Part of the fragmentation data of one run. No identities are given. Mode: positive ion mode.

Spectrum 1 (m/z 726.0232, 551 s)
Strong: 679.4805 175.1353 337.1071 667.3452 | Very strong: 724.4669 724.4119 215.1485 723.3942 621.4143 723.6136 447.2892 563.3752 117.0932 389.2492 505.3401

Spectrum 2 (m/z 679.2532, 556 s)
Weak: 367.1410 677.4070 | Medium: 338.1054 645.6277 | Strong: 337.1048 366.1397 | Very strong: 365.1374

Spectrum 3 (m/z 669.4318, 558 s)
Medium: 87.0458 337.1048 | Strong: 667.4055 | Very strong: 669.4277

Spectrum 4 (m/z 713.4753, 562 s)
Medium: 337.1046 711.4269 115.0770 679.4609 447.3013 563.3809 186.1276 | Very strong: 713.4746

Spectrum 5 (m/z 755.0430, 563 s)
Strong: 389.2473 117.0898 157.1200 99.0812 | Very strong: 563.3779 679.4614 175.1341 447.2878 505.3403 737.5023 186.1244 621.4220

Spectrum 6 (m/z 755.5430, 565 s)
Strong: 621.4142 157.1031 738.5118 622.4187 737.5115 679.4464 186.1241 115.0780 255.1584 | Very strong: 447.2929 389.2510 505.3363 563.3775 175.1343 117.0909

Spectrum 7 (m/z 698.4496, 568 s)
Medium: 384.3280 337.1062 675.4508 675.9520 175.1357 | Very strong: 698.4518

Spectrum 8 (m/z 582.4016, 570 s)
Medium: 579.3482 558.0139 580.3523 | Very strong: 582.4003

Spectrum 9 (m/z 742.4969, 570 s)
Medium: 389.2503 117.0920 505.3344 447.2910 621.4217 175.1319 561.3600 157.1011 157.1231 619.3996 387.2336 445.2875 563.3784 503.3065 331.2081 390.2561 | Strong: 115.0781 | Very strong: 742.4974

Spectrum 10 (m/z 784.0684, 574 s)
Strong: 679.4560 621.4368 725.8395 371.2356 244.1656 680.4471 331.2109 | Very strong: 389.2580 186.1233 117.0915 175.1342 505.3363 563.3727 233.1801 337.1036 447.2910 737.5047

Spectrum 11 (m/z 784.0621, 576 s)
Strong: 117.0909 233.1768 506.3507 338.1113 331.2084 115.0784 99.0830 | Very strong: 389.2520 505.3329 737.4993 447.2904 679.4554 621.4174 186.1259 337.1027 175.1326 563.3686 313.1931

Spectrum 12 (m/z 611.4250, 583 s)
Medium: 611.8602 | Very strong: 611.4259 611.9247

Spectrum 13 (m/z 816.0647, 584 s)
Weak: 563.3735 447.2908 215.1475 337.1091 679.4589 525.3535 360.2502 389.2536 680.4615 233.1752 291.2162 795.5515 | Medium: 814.5541 | Very strong: 816.0645

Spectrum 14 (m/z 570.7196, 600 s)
Weak: 155.0803 447.2872 | Medium: 174.0688 365.1373 233.1133 | Very strong: 570.7186

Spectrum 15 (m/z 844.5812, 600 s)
Weak: 563.3832 186.1268 505.3430 389.2514 337.0981 679.4595 157.1024 117.0916 796.5446 447.3005 621.4236 737.5081 795.5532 | Very strong: 844.5832

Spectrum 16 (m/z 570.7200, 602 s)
Medium: 203.0911 249.0608 262.1330 247.0471 175.0698 | Very strong: 570.7175

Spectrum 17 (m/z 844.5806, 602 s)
Weak: 563.3743 505.3333 447.2885 679.4568 389.2497 157.1205 795.5338 117.0902 | Very strong: 844.5853

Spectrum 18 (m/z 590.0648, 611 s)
Weak: 203.0920 249.0649 155.0782 232.1112 505.3422 448.2961 251.0597 175.0716 425.1809 209.0335 447.2963 | Medium: 174.0708 | Very strong: 590.0651

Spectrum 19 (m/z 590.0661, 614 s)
Weak: 505.3559 389.2497 232.1203 174.0703 203.0939 155.0796 563.3787 588.5569 | Very strong: 590.0672

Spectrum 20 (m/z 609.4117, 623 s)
Weak: 174.0746 438.2881 115.0767 447.2821 155.0791 554.3775 232.1151 389.2345 409.2748 563.3716 247.0431 496.3318 505.3354 365.1462 437.2827 203.0888 | Very strong: 609.4116

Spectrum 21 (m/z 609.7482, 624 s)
Weak: 505.3341 447.2882 117.0907 389.2524 203.0914 563.3757 232.1141 99.0811 448.2960 157.1253 331.2117 175.1370 174.0738 409.7719 233.1132 | Very strong: 609.7475

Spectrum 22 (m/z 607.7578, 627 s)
Strong: 389.2509 505.3343 322.2041 175.1375 203.0913 409.2700 307.1081 496.3240 351.2163 | Very strong: 174.0741 232.1133 155.0812 563.3821 261.1338 447.2919 380.2502 331.2109 249.0658

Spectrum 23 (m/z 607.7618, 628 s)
Strong: 117.0891 389.2587 409.7658 174.0734 447.2907 157.1249 505.3341 539.2818 429.2939 380.2535 | Very strong: 232.1110 203.0949 467.3131

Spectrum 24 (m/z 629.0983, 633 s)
Weak: 358.8134 | Very strong: 629.0955

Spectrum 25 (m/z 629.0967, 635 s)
Weak: 563.3740 351.2254 409.2728 174.0733 467.3136 186.1225 438.7909 389.2554 175.1380 261.1361 505.3304 621.4232 268.8788 371.2413 | Medium: 286.8833 | Very strong: 629.0943

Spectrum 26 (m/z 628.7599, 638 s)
Weak: 621.4173 438.2847 389.2484 232.1149 496.3290 563.3758 175.1351 174.0712 467.3061 286.8852 203.0925 380.7518 505.3410 117.0912 331.2106 351.2267 | Medium: 447.2932 | Very strong: 628.7604

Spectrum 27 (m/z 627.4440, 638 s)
Medium: 621.4219 447.2944 174.0728 232.1124 380.2427 542.0105 505.3322 479.9951 389.2519 371.2413 351.2296 409.7688 467.3098 563.3864 624.3768 175.1316 | Strong: 625.0396 | Very strong: 624.0347

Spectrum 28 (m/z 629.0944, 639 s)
Weak: 389.2526 621.4276 505.3351 174.0730 447.2929 563.3737 438.2885 117.0920 496.3232 313.1979 467.3095 249.0633 286.8859 390.2573 438.7922 261.1358 409.2681 | Very strong: 629.0939

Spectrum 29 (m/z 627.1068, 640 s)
Medium: 409.2656 542.0119 623.0334 447.2957 563.3751 621.4200 496.3329 467.3089 505.3382 232.1119 174.0735 261.1346 438.2912 389.2458 175.1335 117.0898 | Strong: 625.0400 | Very strong: 624.0347

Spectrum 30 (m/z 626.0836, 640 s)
Weak: 540.0059 478.9934 477.9919 456.9901 447.2946 623.3768 476.9984 393.9686 542.0090 416.9733 415.9737 558.0204 351.9603 | Medium: 622.0292 541.0096 559.0203 | Strong: 624.0342 | Very strong: 623.0326

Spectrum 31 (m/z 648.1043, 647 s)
Weak: 380.2429 409.2656 467.3147 525.3539 | Medium: 338.1081 437.2768 | Very strong: 648.1057 337.1066

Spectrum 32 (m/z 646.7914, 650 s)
Strong: 563.3749 447.2892 621.4130 467.8119 409.2690 155.0777 371.2423 232.1138 117.0895 313.2024 438.2877 505.3385 525.8575 467.3144 203.0914 389.2534 380.7516 | Very strong: 337.1062

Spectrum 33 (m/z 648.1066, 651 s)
Weak: 117.0921 409.2660 351.2253 621.4177 175.1297 505.3344 380.2411 389.2448 563.3831 261.1328 496.3310 174.0712 496.8329 | Medium: 447.2936 467.3077 338.1094 | Strong: 337.1046 | Very strong: 648.1064

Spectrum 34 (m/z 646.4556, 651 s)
Strong: 505.3343 447.2991 563.3762 117.0938 380.7462 467.3129 389.2498 438.7924 157.1050 409.2684 496.3276 380.2462 622.4248 371.2416 261.1339 | Very strong: 337.1050 438.2884 621.4234

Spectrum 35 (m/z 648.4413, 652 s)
Weak: 438.2954 621.4185 563.3726 389.2505 496.3309 409.2709 380.2494 175.1357 467.3084 338.1095 583.3929 380.7484 232.1143 525.3571 | Medium: 447.2925 505.3395 | Strong: 337.1046 | Very strong: 648.4414

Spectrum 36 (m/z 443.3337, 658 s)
Medium: 389.1774 | Very strong: 443.3345

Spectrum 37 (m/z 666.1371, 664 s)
Strong: 525.3508 380.2459 409.2652 448.2939 621.4127 496.3284 232.1168 | Very strong: 447.2955 389.2454 438.2824 467.3076 117.0898 438.7925 371.2334 554.3824 505.3354 342.2157 496.8268

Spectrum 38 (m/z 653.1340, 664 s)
Weak: 389.2494 87.0466 563.3787 505.3374 447.2887 99.0802 339.1122 186.1248 | Medium: 117.0889 166.1254 175.1309 137.1068 108.0871 115.0776 233.1729 | Strong: 338.1122 | Very strong: 337.1045

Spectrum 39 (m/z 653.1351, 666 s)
Weak: 166.1260 | Medium: 108.0888 157.1216 117.0916 175.1353 137.1067 115.0750 447.2921 389.2485 505.3349 563.3792 158.1292 621.4024 | Strong: 338.1095 | Very strong: 337.1047

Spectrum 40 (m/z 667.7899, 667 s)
Weak: 563.3774 505.3362 389.2491 496.3302 409.2671 525.3506 351.2237 380.2475 175.1319 409.7674 438.2892 331.2134 506.3470 371.2444 | Medium: 621.4177 467.3080 447.2895 | Very strong: 667.7894

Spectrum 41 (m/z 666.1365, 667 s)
Strong: 438.7914 563.3721 496.8311 117.0908 313.1981 467.8111 496.3336 157.1057 525.3497 371.2446 | Very strong: 409.2692 438.2852 447.2954 505.3339 621.4199 389.2495 467.3123 380.2446

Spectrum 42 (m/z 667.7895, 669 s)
Weak: 505.3365 621.4214 496.3331 409.2656 563.3779 389.2524 380.2412 467.3061 117.0913 438.7948 313.1974 351.2214 554.3599 342.2190 157.1231 | Medium: 447.2928 438.2888 | Very strong: 667.7889

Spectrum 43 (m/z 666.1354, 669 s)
Strong: 525.3470 439.2900 467.8123 371.2426 351.2230 438.7923 331.2084 496.8301 | Very strong: 409.2693 447.2932 505.3334 496.3285 438.2883 563.3794 389.2520 621.4203 467.3075 380.2483

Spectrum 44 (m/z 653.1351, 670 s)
Medium: 175.1332 389.2499 115.0737 447.2950 621.4246 137.1101 331.2066 87.0474 195.1496 233.1730 563.3759 166.1247 | Strong: 338.1052 157.1228 108.0866 505.3319 117.0911 | Very strong: 337.1040

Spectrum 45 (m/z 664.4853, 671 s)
Strong: 525.3524 117.0920 371.2417 506.3442 313.2004 409.7674 | Very strong: 438.2864 380.2449 447.2970 505.3340 621.4194 389.2502 409.2672 467.3085 563.3753 175.1319 438.7869 496.3318

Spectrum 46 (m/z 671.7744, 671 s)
Weak: 203.0944 621.4092 667.4675 311.8944 505.3327 669.9331 337.1029 174.0736 250.8627 | Medium: 667.7908 286.8837 669.1223 669.4530 288.8776 563.3810 | Strong: 668.7906 | Very strong: 668.1248 668.4553

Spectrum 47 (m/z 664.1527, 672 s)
Strong: 409.7674 380.2448 525.3477 175.1326 448.2982 380.7476 496.8336 | Very strong: 447.2939 389.2496 467.3117 438.7894 438.2915 409.2679 621.4180 467.8114 496.3305 117.0910 505.3316

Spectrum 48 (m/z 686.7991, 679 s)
Weak: 467.3109 680.4658 563.3746 496.2888 186.1200 380.2405 | Medium: 389.2523 409.2622 438.2836 351.2279 447.2945 621.4160 679.4636 505.3245 438.7959 496.3350 525.3613 | Very strong: 686.8027

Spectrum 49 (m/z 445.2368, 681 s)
Medium: 353.1797 354.1816 352.6799 389.1774 259.0352 315.0981 266.0991 | Strong: 445.2368 353.6811 | Very strong: 443.3353

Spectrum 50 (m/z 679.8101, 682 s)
Medium: 438.2886 467.3095 563.3725 496.3191 117.0904 338.1063 409.2664 677.1140 621.4141 467.8071 313.1993 | Strong: 366.1384 447.2897 380.2453 505.3337 677.4109 | Very strong: 365.1366 337.1039

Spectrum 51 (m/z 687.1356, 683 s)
Weak: 117.0921 389.2483 563.3799 380.2461 186.1243 175.1336 680.4622 351.2309 438.7885 | Medium: 467.3082 621.4134 496.3286 409.2652 505.3328 447.2927 679.4650 438.2827 | Very strong: 687.1362

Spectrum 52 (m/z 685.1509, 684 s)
Strong: 467.8101 157.1026 | Very strong: 447.2928 505.3358 409.2708 679.4600 467.3107 389.2522 621.4209 371.2415 496.3296 563.3771 438.2838 380.2470 117.0907 438.7890 175.1300 186.1243

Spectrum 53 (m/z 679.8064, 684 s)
Medium: 621.4183 338.1083 677.4199 409.7711 186.1235 233.1781 438.7891 | Strong: 380.2471 496.3296 409.2644 447.2926 366.1383 505.3366 467.3091 563.3775 389.2567 | Very strong: 365.1348 337.1049

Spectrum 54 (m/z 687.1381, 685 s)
Weak: 351.2260 467.8062 313.2006 351.7289 | Medium: 447.2916 438.2859 621.4192 409.2674 467.3071 679.4651 389.2541 496.3268 505.3372 117.0905 563.3788 438.7881 380.2452 | Very strong: 687.1369

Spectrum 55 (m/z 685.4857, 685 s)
Strong: 438.7899 175.1348 380.2482 496.3322 186.1252 496.8317 117.0908 | Very strong: 467.3073 447.2938 621.4200 679.4567 438.2872 505.3358 409.2663 563.3753 389.2506 467.8092 525.3506

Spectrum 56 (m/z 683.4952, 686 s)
Strong: 525.3543 380.2488 351.2223 438.7925 409.7702 496.8311 366.1480 467.8118 | Very strong: 438.2871 409.2657 496.3296 467.3061 621.4182 679.4628 389.2478 447.2923 563.3790 505.3355

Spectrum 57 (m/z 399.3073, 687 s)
Medium: 115.9643 133.9698 373.9614 | Very strong: 399.3090

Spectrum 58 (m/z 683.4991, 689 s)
Very strong: 447.2897 467.3098 438.2886 505.3343 467.8110 679.4601 525.3510 563.3788 389.2526 409.2679 496.3300 366.1386 175.1326 621.4205 409.7668 438.7880 496.8309 380.2468

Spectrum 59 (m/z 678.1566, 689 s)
Medium: 366.1431 389.2529 621.4250 438.7893 186.1247 563.3806 380.2482 496.8345 117.0907 | Strong: 337.1073 467.3086 496.3335 438.2895 447.2917 409.2672 525.3503 505.3344 | Very strong: 365.1356

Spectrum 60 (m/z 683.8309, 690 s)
Strong: 563.3775 438.7917 117.0916 186.1254 525.3466 313.1973 337.1053 496.8339 | Very strong: 447.2935 409.2670 438.2867 467.3124 621.4180 505.3360 496.3282 380.2466 679.4594 389.2493

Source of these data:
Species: Homo sapiens
Mass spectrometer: maXis
Study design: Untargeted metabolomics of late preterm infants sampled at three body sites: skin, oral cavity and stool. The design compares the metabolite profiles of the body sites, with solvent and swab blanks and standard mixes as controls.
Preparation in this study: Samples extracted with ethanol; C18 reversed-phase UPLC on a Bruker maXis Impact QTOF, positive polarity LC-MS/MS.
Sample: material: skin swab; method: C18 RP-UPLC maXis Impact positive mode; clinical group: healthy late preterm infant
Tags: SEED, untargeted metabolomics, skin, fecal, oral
